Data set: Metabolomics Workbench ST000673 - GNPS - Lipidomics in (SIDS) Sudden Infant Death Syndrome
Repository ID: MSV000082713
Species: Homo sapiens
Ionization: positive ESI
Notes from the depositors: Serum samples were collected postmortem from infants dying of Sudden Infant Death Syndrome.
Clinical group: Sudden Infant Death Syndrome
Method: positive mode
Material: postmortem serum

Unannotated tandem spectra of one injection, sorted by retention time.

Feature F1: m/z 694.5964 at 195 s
mass=350.3025, height=100 / mass=367.2817, height=19 / mass=579.5332, height=24 / mass=694.5927, height=25

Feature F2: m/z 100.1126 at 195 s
mass=55.0582, height=100 / mass=83.0877, height=87 / mass=100.1150, height=95

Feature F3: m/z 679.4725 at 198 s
mass=100.1112, height=2 / mass=100.1192, height=1 / mass=184.0728, height=15 / mass=185.0761, height=5 / mass=335.1223, height=2 / mass=619.1827, height=12 / mass=619.2097, height=1 / mass=619.4432, height=2 / mass=661.3992, height=3 / mass=679.4696, height=100

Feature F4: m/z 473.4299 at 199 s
mass=59.0630, height=29 / mass=88.0770, height=13 / mass=88.1136, height=100 / mass=413.2239, height=5 / mass=413.2649, height=65 / mass=414.2652, height=15 / mass=420.3809, height=21 / mass=432.2361, height=10

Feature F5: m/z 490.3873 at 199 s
mass=83.0871, height=4 / mass=100.1132, height=51 / mass=313.2723, height=11 / mass=391.2853, height=3 / mass=455.3365, height=27 / mass=473.3357, height=2 / mass=490.3871, height=100

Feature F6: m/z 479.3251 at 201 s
mass=59.0617, height=12 / mass=88.0787, height=5 / mass=88.1136, height=100 / mass=89.1153, height=20 / mass=356.0722, height=6 / mass=419.2479, height=6 / mass=479.3292, height=49

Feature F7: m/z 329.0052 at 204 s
mass=80.9728, height=6 / mass=88.1121, height=10 / mass=98.9848, height=90 / mass=101.1038, height=5 / mass=128.9525, height=6 / mass=137.0627, height=6 / mass=174.9907, height=48 / mass=176.9939, height=15 / mass=180.9770, height=5 / mass=251.0007, height=14 /
mass=252.9863, height=6 / mass=253.0005, height=37 / mass=255.1230, height=6 / mass=284.3002, height=13 / mass=329.0066, height=100

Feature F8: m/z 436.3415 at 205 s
mass=57.0751, height=4 / mass=88.1154, height=6 / mass=113.1330, height=4 / mass=149.0237, height=97 / mass=167.0368, height=36 / mass=279.1568, height=19 / mass=353.2022, height=18 / mass=353.2140, height=5 / mass=373.0928, height=16 / mass=391.2841, height=92 /
mass=395.2776, height=8 / mass=418.3498, height=11 / mass=419.3081, height=8 / mass=419.3290, height=5 / mass=419.3723, height=11 / mass=436.3359, height=100

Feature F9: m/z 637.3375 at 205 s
mass=88.1147, height=84 / mass=337.0147, height=51 / mass=353.1822, height=100 / mass=353.1954, height=26 / mass=393.0862, height=14 / mass=525.1669, height=32 / mass=525.2153, height=63 / mass=581.2405, height=75 / mass=581.2791, height=33 / mass=581.2961, height=32

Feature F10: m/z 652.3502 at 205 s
mass=88.1124, height=26 / mass=261.1150, height=2 / mass=590.3413, height=7 / mass=592.1970, height=1 / mass=616.1580, height=4 / mass=635.3714, height=4 / mass=652.3502, height=100

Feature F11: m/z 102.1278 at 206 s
mass=58.0685, height=10 / mass=60.0480, height=70 / mass=60.0846, height=14 / mass=74.0990, height=6 / mass=102.1297, height=100

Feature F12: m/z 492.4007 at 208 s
mass=60.0839, height=4 / mass=86.0983, height=5 / mass=102.1284, height=100 / mass=163.0153, height=9 / mass=251.0450, height=14 / mass=307.1104, height=16 / mass=363.1732, height=43 / mass=419.2332, height=29 / mass=433.2688, height=26 / mass=475.2950, height=65 /
mass=492.4067, height=74
